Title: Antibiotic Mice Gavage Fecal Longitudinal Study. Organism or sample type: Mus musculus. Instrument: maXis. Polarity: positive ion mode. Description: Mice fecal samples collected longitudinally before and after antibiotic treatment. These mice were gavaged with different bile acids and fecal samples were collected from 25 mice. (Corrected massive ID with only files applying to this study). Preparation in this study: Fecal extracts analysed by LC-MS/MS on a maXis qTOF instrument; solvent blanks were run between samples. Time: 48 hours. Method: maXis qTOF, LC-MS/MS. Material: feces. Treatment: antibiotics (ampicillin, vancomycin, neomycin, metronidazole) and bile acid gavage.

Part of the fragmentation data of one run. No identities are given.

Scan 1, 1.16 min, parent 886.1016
peaks <- data.frame(masses = c(265.077, 266.081, 204.089, 644.026, 163.062, 643.987, 544.157, 267.074, 145.051, 538.120, 401.978, 364.161, 701.107),
  heights = c(100, 21, 12, 11, 11, 8, 6, 6, 6, 6, 6, 5, 5))

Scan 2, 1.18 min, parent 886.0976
peaks <- data.frame(masses = c(265.079, 644.003, 127.043, 266.075, 116.069, 645.027, 204.087, 261.095, 883.338, 528.201, 531.198, 203.095),
  heights = c(100, 21, 10, 9, 8, 6, 6, 5, 5, 5, 5, 4))

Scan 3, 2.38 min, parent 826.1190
peaks <- data.frame(masses = c(622.031, 188.071, 205.096, 189.072, 274.095, 204.090, 623.027, 168.064, 366.138, 146.060, 292.088, 138.056, 241.076, 281.111),
  heights = c(100, 84, 37, 18, 16, 15, 13, 10, 10, 9, 8, 8, 5, 5))

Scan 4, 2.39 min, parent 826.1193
peaks <- data.frame(masses = c(622.027, 188.069, 623.035, 205.096, 204.087, 274.095, 207.096, 197.050, 138.058, 168.063, 366.136, 624.034, 189.072, 621.938),
  heights = c(100, 56, 16, 15, 11, 9, 5, 5, 5, 4, 4, 4, 4, 4))

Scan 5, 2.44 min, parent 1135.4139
peaks <- data.frame(masses = c(292.104, 274.093, 366.142, 657.235, 204.087, 367.146, 293.108, 168.066, 454.159, 367.104, 1039.083, 658.252, 819.295, 657.406),
  heights = c(100, 90, 67, 63, 43, 23, 17, 10, 10, 8, 8, 8, 7, 7))

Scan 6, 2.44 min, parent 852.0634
peaks <- data.frame(masses = c(274.092, 204.088, 366.138, 292.102, 229.154, 168.068, 528.175, 167.033, 275.102, 215.057, 256.084, 367.135, 186.073, 514.200),
  heights = c(100, 78, 55, 34, 13, 11, 10, 9, 9, 9, 8, 8, 8, 8))

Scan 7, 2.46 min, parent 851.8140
peaks <- data.frame(masses = c(274.090, 204.085, 366.138, 292.101, 367.148, 275.092, 229.153, 167.037, 138.054, 657.230, 168.064, 528.189, 186.077, 293.107),
  heights = c(100, 64, 56, 44, 18, 18, 12, 11, 10, 10, 9, 9, 9, 7))

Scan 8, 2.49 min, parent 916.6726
peaks <- data.frame(masses = c(204.086, 366.138, 274.090, 292.106, 167.036, 325.112, 367.142, 528.198, 657.230, 205.089, 293.109, 168.064, 163.070, 529.174),
  heights = c(100, 67, 45, 34, 20, 16, 15, 13, 13, 13, 11, 10, 8, 8))

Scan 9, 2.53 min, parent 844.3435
peaks <- data.frame(masses = c(204.087, 163.060, 704.352, 366.139, 145.050, 705.342, 173.095, 274.139, 168.065, 325.113, 528.190, 532.277, 295.099, 186.079),
  heights = c(100, 35, 31, 21, 15, 13, 11, 11, 9, 7, 7, 7, 7, 6))

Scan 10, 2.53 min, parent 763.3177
peaks <- data.frame(masses = c(204.087, 704.343, 163.060, 173.092, 366.142, 168.064, 705.351, 532.259, 138.057, 274.142, 205.089, 145.052, 501.262, 164.064),
  heights = c(100, 41, 33, 27, 19, 17, 12, 11, 10, 10, 10, 9, 7, 7))

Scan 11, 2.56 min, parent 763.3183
peaks <- data.frame(masses = c(204.086, 704.348, 163.061, 366.140, 173.091, 168.063, 186.077, 501.266, 145.049, 705.349, 532.257, 274.142, 205.089, 138.053),
  heights = c(100, 41, 35, 31, 23, 17, 13, 13, 12, 12, 11, 10, 10, 8))

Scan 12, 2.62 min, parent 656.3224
peaks <- data.frame(masses = c(187.143, 215.139, 188.144, 229.155, 147.115, 332.211, 126.057, 213.124, 144.119, 307.105, 495.174, 217.137, 364.170, 163.054),
  heights = c(100, 54, 28, 16, 11, 11, 11, 11, 11, 9, 9, 9, 8, 8))

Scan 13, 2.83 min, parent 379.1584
peaks <- data.frame(masses = c(216.088, 240.092, 246.098, 286.091, 258.101, 217.093, 204.090, 241.093, 110.066, 144.068, 99.044, 100.075, 157.082, 202.074),
  heights = c(100, 27, 18, 16, 14, 11, 11, 8, 7, 7, 7, 7, 7, 7))

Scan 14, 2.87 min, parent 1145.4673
peaks <- data.frame(masses = c(497.260, 498.263, 233.149, 821.362, 659.314, 1145.463, 983.423, 366.164, 660.330, 366.139, 204.083, 461.243, 499.275, 397.142),
  heights = c(100, 35, 32, 26, 19, 16, 13, 11, 10, 10, 9, 9, 8, 7))

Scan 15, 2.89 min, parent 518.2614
peaks <- data.frame(masses = c(213.122, 209.091, 181.098, 310.173, 306.150, 214.126, 184.072, 159.109, 130.063, 227.097, 116.072, 146.061, 173.130, 192.085),
  heights = c(100, 63, 47, 43, 17, 16, 16, 12, 11, 10, 10, 9, 8, 8))

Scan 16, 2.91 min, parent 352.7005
peaks <- data.frame(masses = c(220.118, 136.061, 202.106, 159.111, 221.120, 276.163, 146.060, 215.129, 259.133, 101.073, 129.101, 175.124, 84.084, 160.112),
  heights = c(100, 78, 23, 17, 16, 13, 9, 8, 8, 7, 7, 7, 5, 5))

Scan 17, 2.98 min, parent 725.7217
peaks <- data.frame(masses = c(144.101, 100.075, 145.104, 100.112, 118.085, 127.075, 126.094, 508.204, 82.065, 173.048, 83.024, 201.066, 299.180, 213.129),
  heights = c(100, 55, 13, 12, 8, 6, 5, 5, 5, 4, 4, 4, 4, 3))

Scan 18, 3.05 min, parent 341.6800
peaks <- data.frame(masses = c(110.070, 324.129, 306.118, 86.096, 221.100, 288.106, 111.074, 253.093, 252.105, 235.081, 166.087, 159.073, 108.044, 166.049),
  heights = c(100, 17, 15, 15, 13, 10, 10, 8, 7, 7, 7, 6, 6, 6))

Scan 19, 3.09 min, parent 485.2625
peaks <- data.frame(masses = c(215.139, 185.127, 157.096, 185.092, 136.074, 240.095, 302.174, 120.082, 191.080, 213.123, 311.133, 238.121, 211.114, 116.073),
  heights = c(100, 23, 17, 15, 14, 9, 9, 8, 8, 7, 7, 6, 6, 6))

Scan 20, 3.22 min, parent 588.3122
peaks <- data.frame(masses = c(213.124, 310.176, 166.061, 311.180, 268.076, 279.144, 251.147, 195.115, 110.069, 214.126, 376.199, 174.054, 167.122, 192.066),
  heights = c(100, 74, 49, 23, 19, 19, 15, 12, 12, 12, 10, 10, 9, 8))

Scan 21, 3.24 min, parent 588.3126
peaks <- data.frame(masses = c(310.174, 213.123, 166.060, 195.114, 279.143, 116.070, 268.078, 215.139, 174.056, 120.079, 244.162, 110.065, 177.056, 107.055),
  heights = c(100, 85, 52, 31, 25, 19, 18, 16, 14, 13, 12, 12, 12, 11))

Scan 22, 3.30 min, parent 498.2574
peaks <- data.frame(masses = c(213.122, 213.159, 214.121, 84.083, 116.072, 233.164, 187.111, 214.165, 271.102, 131.090, 197.081, 284.120, 145.061, 283.069),
  heights = c(100, 13, 12, 12, 11, 10, 9, 9, 9, 8, 8, 8, 8, 6))

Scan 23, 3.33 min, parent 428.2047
peaks <- data.frame(masses = c(184.074, 215.138, 104.109, 125.000, 185.079, 86.098, 245.130, 216.141, 258.110, 201.125, 116.070, 227.110, 181.096, 185.168),
  heights = c(100, 28, 24, 9, 9, 8, 4, 4, 4, 4, 3, 3, 3, 3))

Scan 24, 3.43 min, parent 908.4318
peaks <- data.frame(masses = c(506.254, 493.282, 507.260, 908.433, 389.178, 246.145, 494.276, 207.058, 490.220, 247.128, 228.129, 605.283, 565.172, 343.100),
  heights = c(100, 39, 35, 19, 18, 17, 11, 9, 8, 8, 8, 8, 8, 8))

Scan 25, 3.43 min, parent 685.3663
peaks <- data.frame(masses = c(407.226, 213.123, 310.175, 279.146, 408.233, 195.115, 622.041, 376.197, 162.057, 493.289, 166.062, 268.081, 409.232, 136.075),
  heights = c(100, 46, 40, 19, 18, 15, 15, 14, 10, 9, 9, 8, 8, 7))

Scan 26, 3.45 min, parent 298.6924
peaks <- data.frame(masses = c(110.071, 177.053, 178.133, 251.149, 223.156, 145.028, 166.062, 111.078, 156.078, 86.099, 252.148, 190.134, 149.059, 146.059),
  heights = c(100, 49, 23, 22, 19, 18, 15, 15, 12, 10, 10, 9, 9, 9))

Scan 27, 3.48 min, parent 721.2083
peaks <- data.frame(masses = c(208.060, 190.049, 162.055, 352.106, 334.088, 163.061, 493.274, 316.081, 207.065, 145.046, 191.056, 146.058, 203.106, 310.172),
  heights = c(100, 95, 65, 21, 16, 15, 13, 12, 12, 9, 9, 8, 8, 8))

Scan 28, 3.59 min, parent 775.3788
peaks <- data.frame(masses = c(214.117, 186.124, 327.202, 456.246, 350.115, 420.207, 215.123, 328.203, 243.134, 187.123, 775.389, 160.044, 299.203, 218.146),
  heights = c(100, 67, 51, 23, 18, 16, 16, 15, 15, 13, 12, 11, 11, 11))

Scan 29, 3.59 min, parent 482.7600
peaks <- data.frame(masses = c(177.054, 187.144, 308.196, 220.097, 215.137, 322.208, 291.171, 425.213, 237.123, 226.121, 209.082, 163.038, 248.130, 234.112),
  heights = c(100, 99, 79, 47, 39, 29, 18, 17, 15, 15, 14, 11, 11, 10))

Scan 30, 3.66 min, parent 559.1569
peaks <- data.frame(masses = c(162.055, 190.052, 208.060, 177.054, 221.128, 297.148, 163.058, 214.159, 86.095, 209.064, 191.053, 269.148, 146.057, 175.121),
  heights = c(100, 25, 11, 10, 8, 6, 6, 6, 5, 5, 5, 5, 4, 4))

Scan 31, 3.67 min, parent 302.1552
peaks <- data.frame(masses = c(147.044, 185.072, 119.049, 120.080, 215.074, 241.094, 255.114, 275.175, 91.054, 148.049, 219.032, 144.087, 188.062, 155.116),
  heights = c(100, 29, 20, 14, 10, 10, 10, 10, 9, 9, 9, 8, 8, 8))

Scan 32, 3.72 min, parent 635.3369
peaks <- data.frame(masses = c(263.139, 295.165, 323.159, 313.176, 331.185, 279.132, 265.155, 341.172, 293.149, 116.070, 218.100, 236.114, 470.227, 297.146),
  heights = c(100, 54, 50, 40, 36, 36, 34, 29, 27, 26, 26, 23, 18, 18))

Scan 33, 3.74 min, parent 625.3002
peaks <- data.frame(masses = c(622.029, 623.032, 187.108, 540.005, 222.095, 120.080, 558.018, 274.117, 413.980, 235.108, 393.967, 477.995, 331.952, 263.137),
  heights = c(100, 38, 25, 11, 10, 7, 7, 6, 6, 5, 5, 5, 5, 4))

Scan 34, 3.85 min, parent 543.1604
peaks <- data.frame(masses = c(146.059, 162.054, 174.053, 192.064, 208.059, 147.063, 175.059, 190.044, 177.051, 211.146, 341.180, 116.072, 97.029, 175.032),
  heights = c(100, 26, 25, 10, 9, 7, 7, 6, 6, 5, 4, 4, 4, 4))

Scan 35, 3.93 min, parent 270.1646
peaks <- data.frame(masses = c(147.043, 191.071, 112.111, 155.117, 119.049, 84.080, 150.066, 163.074, 148.049, 156.123, 248.127, 192.073, 165.089, 222.125),
  heights = c(100, 62, 22, 17, 14, 13, 13, 13, 12, 11, 8, 8, 7, 6))

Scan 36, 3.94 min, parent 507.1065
peaks <- data.frame(masses = c(228.048, 256.045, 229.049, 215.139, 177.054, 331.073, 181.045, 416.278, 116.074, 232.096, 458.287, 86.096, 147.041, 332.076),
  heights = c(100, 25, 22, 16, 14, 10, 6, 6, 6, 5, 5, 5, 5, 5))

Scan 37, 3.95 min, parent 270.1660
peaks <- data.frame(masses = c(147.044, 191.070, 155.118, 112.112, 119.048, 148.049, 163.074, 91.052, 151.074, 150.066, 84.079, 192.076, 176.040, 156.119),
  heights = c(100, 74, 32, 25, 19, 18, 16, 14, 12, 12, 10, 7, 7, 5))

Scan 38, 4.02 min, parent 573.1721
peaks <- data.frame(masses = c(162.054, 207.067, 190.050, 175.040, 208.063, 163.057, 222.075, 147.043, 119.049, 177.051, 266.150, 184.071, 109.026, 191.054),
  heights = c(100, 36, 27, 20, 16, 15, 8, 6, 5, 4, 3, 3, 3, 3))

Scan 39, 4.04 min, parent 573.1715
peaks <- data.frame(masses = c(162.055, 190.049, 207.065, 175.039, 222.076, 208.059, 163.059, 147.043, 177.054, 120.078, 127.038, 178.051, 215.136, 262.072),
  heights = c(100, 40, 26, 19, 18, 14, 11, 9, 7, 6, 5, 4, 4, 3))

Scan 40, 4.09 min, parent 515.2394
peaks <- data.frame(masses = c(177.055, 145.028, 271.060, 162.055, 178.058, 177.095, 322.161, 91.054, 146.032, 208.059, 145.100, 205.091, 136.081, 212.146),
  heights = c(100, 29, 23, 22, 11, 6, 6, 5, 5, 5, 4, 4, 4, 4))

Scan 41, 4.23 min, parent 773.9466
peaks <- data.frame(masses = c(480.277, 481.283, 498.287, 462.266, 463.268, 482.275, 516.300, 499.289, 483.283, 464.272, 355.264, 337.258, 126.023, 517.297),
  heights = c(100, 27, 24, 24, 9, 9, 8, 7, 5, 4, 4, 3, 3, 3))

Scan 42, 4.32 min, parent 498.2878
peaks <- data.frame(masses = c(184.073, 126.021, 185.075, 337.256, 159.116, 177.054, 462.258, 213.166, 319.238, 227.177, 125.000, 211.147, 131.090, 199.144),
  heights = c(100, 12, 10, 8, 8, 6, 5, 5, 5, 4, 4, 4, 4, 4))

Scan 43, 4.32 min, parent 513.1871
peaks <- data.frame(masses = c(177.054, 145.029, 178.057, 126.020, 208.060, 227.143, 337.256, 462.268, 199.146, 213.164, 144.081, 209.132, 353.243, 211.148),
  heights = c(100, 23, 11, 9, 9, 8, 7, 6, 5, 5, 4, 4, 4, 4))

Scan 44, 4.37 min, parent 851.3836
peaks <- data.frame(masses = c(177.054, 265.155, 411.191, 441.206, 235.143, 291.131, 266.155, 207.063, 442.210, 178.054, 147.042, 463.189, 145.027, 287.136),
  heights = c(100, 69, 60, 50, 24, 18, 16, 12, 12, 8, 8, 7, 6, 6))

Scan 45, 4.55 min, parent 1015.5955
peaks <- data.frame(masses = c(462.265, 498.288, 480.282, 463.271, 516.294, 481.285, 207.066, 499.290, 500.288, 464.268, 538.290, 482.293, 126.027, 498.222),
  heights = c(100, 75, 57, 37, 33, 33, 27, 23, 22, 21, 18, 16, 13, 11))

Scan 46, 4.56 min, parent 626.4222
peaks <- data.frame(masses = c(623.032, 624.036, 541.008, 542.009, 559.018, 622.031, 381.249, 626.425, 227.177, 478.998, 207.063, 147.045, 476.988, 216.139),
  heights = c(100, 35, 17, 9, 8, 7, 7, 7, 6, 6, 6, 5, 5, 5))

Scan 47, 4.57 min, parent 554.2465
peaks <- data.frame(masses = c(554.247, 536.243, 177.057, 213.129, 116.066, 126.022, 139.114, 186.133, 119.086, 189.087, 462.264, 133.096, 247.108, 552.346),
  heights = c(100, 13, 11, 10, 10, 8, 8, 7, 7, 7, 7, 6, 6, 6))

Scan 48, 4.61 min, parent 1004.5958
peaks <- data.frame(masses = c(489.310, 374.246, 229.154, 490.298, 261.157, 375.237, 207.063, 462.261, 190.052, 336.106, 191.067, 146.063, 147.047, 230.156),
  heights = c(100, 60, 51, 29, 22, 20, 17, 15, 12, 12, 11, 10, 10, 9))

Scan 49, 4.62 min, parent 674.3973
peaks <- data.frame(masses = c(187.144, 215.140, 286.175, 216.142, 188.144, 147.112, 165.089, 157.132, 497.232, 287.177, 506.342, 360.270, 496.252, 177.051),
  heights = c(100, 61, 25, 16, 15, 10, 9, 8, 6, 6, 6, 5, 5, 5))

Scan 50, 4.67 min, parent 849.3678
peaks <- data.frame(masses = c(177.054, 413.277, 439.180, 585.231, 147.043, 615.239, 411.184, 178.058, 587.246, 341.119, 440.209, 616.235, 441.195, 440.182),
  heights = c(100, 61, 54, 24, 23, 16, 15, 15, 13, 12, 11, 11, 11, 10))

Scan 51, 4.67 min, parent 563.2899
peaks <- data.frame(masses = c(177.054, 225.160, 253.155, 145.030, 116.071, 181.134, 263.138, 273.164, 178.055, 209.132, 226.165, 311.174, 301.102, 120.078),
  heights = c(100, 55, 30, 28, 26, 24, 23, 16, 12, 11, 10, 9, 7, 7))

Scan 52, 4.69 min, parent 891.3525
peaks <- data.frame(masses = c(291.133, 177.054, 415.134, 208.059, 181.052, 292.138, 207.063, 439.190, 387.145, 235.094, 433.140, 413.127, 178.057, 162.048),
  heights = c(100, 83, 25, 22, 21, 20, 19, 18, 16, 16, 15, 14, 14, 13))

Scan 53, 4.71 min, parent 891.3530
peaks <- data.frame(masses = c(177.054, 291.132, 579.189, 387.139, 415.133, 178.055, 292.147, 382.137, 873.340, 221.083, 181.050, 352.101, 207.065, 401.119),
  heights = c(100, 57, 16, 15, 11, 11, 11, 10, 9, 8, 8, 8, 8, 8))

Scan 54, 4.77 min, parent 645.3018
peaks <- data.frame(masses = c(498.259, 177.053, 468.245, 234.112, 322.212, 147.046, 181.049, 499.265, 191.068, 305.185, 480.248, 204.105, 145.033, 356.218),
  heights = c(100, 99, 72, 70, 70, 55, 42, 40, 28, 25, 22, 21, 18, 18))

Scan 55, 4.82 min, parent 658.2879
peaks <- data.frame(masses = c(151.075, 191.106, 205.123, 332.195, 126.023, 152.081, 175.076, 357.242, 219.177, 247.092, 318.173, 344.181, 217.079, 482.247),
  heights = c(100, 61, 27, 22, 19, 19, 18, 14, 13, 12, 10, 9, 9, 8))

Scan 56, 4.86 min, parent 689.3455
peaks <- data.frame(masses = c(192.068, 146.061, 174.053, 184.072, 480.276, 126.022, 193.061, 462.267, 512.328, 263.141, 355.240, 177.050, 207.076, 300.118),
  heights = c(100, 54, 42, 20, 20, 19, 18, 13, 12, 11, 10, 10, 9, 8))

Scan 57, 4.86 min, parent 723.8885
peaks <- data.frame(masses = c(217.117, 218.127, 341.213, 177.054, 489.205, 136.075, 209.082, 263.149, 462.259, 228.140, 200.140, 345.172, 293.217, 463.264),
  heights = c(100, 14, 13, 12, 9, 9, 9, 8, 8, 8, 8, 8, 7, 7))

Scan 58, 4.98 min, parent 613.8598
peaks <- data.frame(masses = c(177.054, 316.107, 165.092, 439.188, 245.068, 246.082, 304.095, 275.177, 217.078, 147.045, 270.107, 610.373, 213.119, 571.389),
  heights = c(100, 34, 24, 23, 19, 12, 12, 12, 10, 10, 10, 10, 9, 9))

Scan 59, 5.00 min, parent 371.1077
peaks <- data.frame(masses = c(228.047, 229.046, 182.057, 194.064, 167.077, 159.028, 166.061, 173.046, 97.027, 174.035, 173.027, 106.066, 139.037, 184.077),
  heights = c(100, 16, 13, 9, 8, 7, 6, 6, 6, 5, 4, 4, 4, 4))

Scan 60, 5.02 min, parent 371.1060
peaks <- data.frame(masses = c(228.047, 182.059, 229.053, 194.060, 230.040, 166.065, 141.069, 116.074, 95.087, 171.117, 216.199, 227.998, 167.050, 183.060),
  heights = c(100, 13, 11, 7, 6, 4, 4, 4, 3, 3, 3, 3, 3, 3))

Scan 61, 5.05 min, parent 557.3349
peaks <- data.frame(masses = c(177.054, 215.139, 145.025, 502.292, 131.082, 216.100, 228.049, 473.302, 175.106, 147.043, 312.192, 120.078, 169.048, 136.077),
  heights = c(100, 24, 22, 16, 13, 12, 11, 11, 10, 10, 10, 10, 10, 9))

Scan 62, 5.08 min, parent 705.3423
peaks <- data.frame(masses = c(462.269, 337.253, 208.062, 530.254, 215.140, 463.266, 148.005, 201.126, 213.164, 173.125, 177.054, 162.057, 126.021, 319.242),
  heights = c(100, 66, 29, 24, 23, 22, 22, 16, 15, 14, 13, 12, 12, 12))

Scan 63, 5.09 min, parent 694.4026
peaks <- data.frame(masses = c(215.140, 302.171, 159.092, 303.169, 214.999, 201.126, 302.134, 263.134, 517.358, 389.217, 451.226, 500.197, 185.094, 498.292),
  heights = c(100, 39, 12, 9, 9, 9, 8, 8, 8, 8, 7, 7, 7, 7))

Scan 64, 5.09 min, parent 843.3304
peaks <- data.frame(masses = c(177.055, 367.113, 263.141, 208.064, 213.056, 145.027, 207.068, 351.114, 291.129, 354.100, 335.089, 667.293, 246.103, 145.056),
  heights = c(100, 26, 11, 10, 10, 9, 8, 8, 8, 8, 8, 7, 7, 7))

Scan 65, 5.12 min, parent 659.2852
peaks <- data.frame(masses = c(177.053, 165.090, 178.057, 265.154, 483.305, 145.028, 179.105, 439.183, 207.070, 263.141, 484.318, 166.096, 192.063, 147.043),
  heights = c(100, 38, 17, 13, 12, 10, 9, 8, 8, 8, 7, 6, 6, 6))

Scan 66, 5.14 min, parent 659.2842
peaks <- data.frame(masses = c(165.092, 177.055, 427.351, 207.064, 179.110, 341.136, 445.339, 265.156, 151.074, 428.353, 256.180, 483.323, 166.092, 325.109),
  heights = c(100, 50, 15, 14, 12, 8, 7, 7, 7, 7, 7, 6, 6, 6))

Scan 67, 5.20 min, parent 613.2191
peaks <- data.frame(masses = c(177.056, 145.031, 437.168, 178.056, 420.156, 416.316, 369.180, 255.211, 438.172, 177.130, 146.033, 397.315, 341.193, 185.126),
  heights = c(100, 26, 21, 20, 13, 8, 7, 7, 6, 6, 6, 5, 5, 5))

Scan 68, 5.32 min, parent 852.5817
peaks <- data.frame(masses = c(379.295, 361.284, 380.297, 362.287, 365.315, 229.155, 344.258, 359.234, 363.291, 290.214, 116.071, 273.191, 381.302, 497.287),
  heights = c(100, 79, 26, 18, 9, 5, 5, 5, 3, 3, 3, 2, 2, 2))

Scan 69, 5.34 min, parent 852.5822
peaks <- data.frame(masses = c(379.294, 361.285, 380.300, 362.287, 344.254, 365.316, 363.292, 381.303, 359.237, 229.157, 246.149, 496.282, 215.145, 246.111),
  heights = c(100, 47, 23, 12, 5, 4, 4, 3, 3, 3, 3, 2, 2, 1))

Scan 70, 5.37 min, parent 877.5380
peaks <- data.frame(masses = c(379.295, 361.285, 380.299, 362.287, 177.054, 273.184, 365.314, 703.335, 363.279, 383.336, 381.300, 145.030, 344.255, 126.027),
  heights = c(100, 42, 22, 11, 8, 3, 3, 3, 2, 2, 2, 2, 2, 2))

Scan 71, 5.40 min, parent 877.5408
peaks <- data.frame(masses = c(379.293, 361.286, 177.050, 380.297, 279.241, 207.066, 213.134, 875.391, 218.161, 365.326, 165.083, 536.699, 534.493, 145.100),
  heights = c(100, 30, 22, 21, 8, 8, 6, 6, 5, 5, 5, 5, 5, 5))

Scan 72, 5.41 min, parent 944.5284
peaks <- data.frame(masses = c(441.372, 423.360, 442.379, 424.365, 599.392, 217.190, 141.017, 163.060, 233.190, 203.180, 600.405, 379.293, 129.057, 161.131),
  heights = c(100, 99, 41, 30, 28, 25, 21, 19, 17, 17, 14, 13, 12, 12))

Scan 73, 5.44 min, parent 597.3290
peaks <- data.frame(masses = c(238.086, 210.090, 323.176, 256.098, 239.089, 324.175, 211.093, 228.104, 351.170, 177.058, 256.069, 369.183, 105.073, 436.271),
  heights = c(100, 62, 35, 29, 17, 15, 11, 10, 8, 6, 6, 6, 5, 5))

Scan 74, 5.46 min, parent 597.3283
peaks <- data.frame(masses = c(238.085, 210.091, 256.095, 197.081, 323.176, 239.088, 228.099, 351.167, 232.168, 324.174, 157.096, 257.102, 211.094, 165.091),
  heights = c(100, 41, 32, 26, 24, 19, 16, 11, 9, 9, 7, 7, 7, 7))

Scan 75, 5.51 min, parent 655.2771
peaks <- data.frame(masses = c(655.276, 461.283, 165.090, 141.018, 161.139, 136.075, 249.127, 166.095, 277.207, 211.107, 153.092, 472.659, 329.243, 409.340),
  heights = c(100, 9, 9, 6, 6, 6, 5, 5, 5, 5, 5, 5, 4, 4))

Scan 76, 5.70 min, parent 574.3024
peaks <- data.frame(masses = c(333.242, 494.343, 495.343, 123.047, 144.101, 383.333, 85.027, 496.348, 201.159, 435.275, 120.082, 435.295, 163.073, 208.104),
  heights = c(100, 89, 46, 42, 19, 18, 16, 15, 14, 11, 11, 10, 10, 9))

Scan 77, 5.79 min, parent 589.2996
peaks <- data.frame(masses = c(589.302, 492.246, 379.164, 446.239, 447.244, 417.353, 120.078, 277.217, 116.073, 380.167, 399.322, 360.164, 209.067, 199.108),
  heights = c(100, 37, 21, 19, 10, 10, 10, 8, 8, 8, 8, 7, 7, 6))

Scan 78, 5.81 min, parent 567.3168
peaks <- data.frame(masses = c(226.086, 198.091, 227.091, 151.074, 339.162, 199.093, 175.071, 116.070, 229.154, 191.105, 187.150, 217.086, 311.175, 86.092),
  heights = c(100, 60, 18, 14, 11, 10, 7, 7, 5, 5, 4, 4, 4, 3))

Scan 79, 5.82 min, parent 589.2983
peaks <- data.frame(masses = c(589.297, 492.240, 379.165, 399.326, 417.330, 446.237, 251.174, 381.313, 333.153, 474.241, 415.323, 266.082, 380.175, 137.131),
  heights = c(100, 40, 21, 21, 20, 19, 18, 15, 13, 13, 13, 13, 12, 12))

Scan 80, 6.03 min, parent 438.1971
peaks <- data.frame(masses = c(438.195, 145.031, 135.080, 95.087, 420.280, 122.140, 303.119, 209.088, 171.067, 195.093, 422.304, 229.122, 144.092, 130.088),
  heights = c(100, 59, 43, 40, 38, 36, 35, 35, 33, 33, 33, 32, 31, 30))

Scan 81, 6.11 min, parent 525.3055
peaks <- data.frame(masses = c(184.075, 269.163, 297.162, 185.077, 175.117, 116.071, 270.176, 271.180, 325.210, 147.120, 171.118, 257.187, 95.090, 123.122),
  heights = c(100, 36, 11, 8, 7, 6, 5, 5, 5, 4, 4, 4, 4, 4))

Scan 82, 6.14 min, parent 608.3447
peaks <- data.frame(masses = c(165.089, 166.095, 167.069, 109.105, 269.196, 215.181, 149.130, 431.315, 141.016, 432.322, 165.132, 205.124, 426.318, 557.344),
  heights = c(100, 19, 16, 14, 14, 11, 11, 10, 9, 9, 9, 9, 9, 9))

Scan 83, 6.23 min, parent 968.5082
peaks <- data.frame(masses = c(968.508, 313.270, 555.283, 605.210, 422.252, 367.155, 133.060, 835.669, 407.251, 177.058, 924.486, 408.266, 373.216, 448.281),
  heights = c(100, 6, 4, 4, 4, 3, 3, 3, 2, 2, 2, 2, 2, 2))

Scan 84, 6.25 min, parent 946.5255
peaks <- data.frame(masses = c(263.137, 462.235, 577.299, 716.403, 412.222, 569.335, 229.155, 525.305, 831.465, 428.254, 315.170, 541.337, 578.306, 603.317),
  heights = c(100, 73, 70, 65, 64, 58, 56, 54, 46, 40, 39, 36, 30, 28))

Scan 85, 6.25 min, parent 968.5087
peaks <- data.frame(masses = c(968.511, 220.089, 367.156, 205.102, 924.482, 965.484, 583.264, 691.843, 221.077, 251.129, 173.056, 293.217, 966.496, 925.446),
  heights = c(100, 9, 7, 7, 6, 6, 6, 5, 5, 5, 5, 5, 5, 4))

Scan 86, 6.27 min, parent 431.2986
peaks <- data.frame(masses = c(431.298, 165.087, 135.119, 85.028, 191.109, 137.094, 125.134, 163.149, 203.178, 265.132, 231.175, 167.105, 170.100, 309.069),
  heights = c(100, 13, 12, 9, 9, 9, 8, 7, 7, 6, 6, 6, 6, 6))

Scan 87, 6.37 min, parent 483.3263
peaks <- data.frame(masses = c(184.074, 104.107, 308.293, 125.000, 309.296, 299.258, 185.076, 86.098, 464.312, 258.106, 203.071, 98.990, 105.109, 130.062),
  heights = c(100, 15, 12, 6, 5, 4, 4, 2, 2, 1, 1, 1, 1, 1))

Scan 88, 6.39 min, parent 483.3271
peaks <- data.frame(masses = c(184.073, 104.107, 308.295, 125.000, 309.297, 185.074, 299.257, 86.097, 464.323, 147.119, 258.114, 81.069, 310.297, 98.984),
  heights = c(100, 25, 24, 9, 8, 5, 4, 3, 3, 3, 2, 2, 2, 2))

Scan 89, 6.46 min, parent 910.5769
peaks <- data.frame(masses = c(542.320, 104.106, 543.325, 483.248, 520.340, 184.072, 544.325, 105.110, 181.089, 104.049, 484.276, 462.269, 701.307, 483.299),
  heights = c(100, 32, 31, 12, 9, 7, 5, 4, 3, 3, 3, 3, 3, 3))

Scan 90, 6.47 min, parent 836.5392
peaks <- data.frame(masses = c(542.320, 104.107, 483.249, 543.329, 484.260, 105.110, 520.339, 391.233, 542.243, 86.097, 106.115, 412.173, 104.086, 184.059),
  heights = c(100, 31, 25, 16, 9, 6, 5, 5, 4, 4, 3, 3, 3, 3))

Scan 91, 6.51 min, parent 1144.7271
peaks <- data.frame(masses = c(520.340, 521.348, 184.072, 522.344, 520.236, 104.109, 563.279, 601.292, 542.330, 165.093, 390.288, 431.351, 191.105, 647.432),
  heights = c(100, 25, 12, 7, 5, 4, 4, 3, 3, 3, 3, 2, 2, 2))
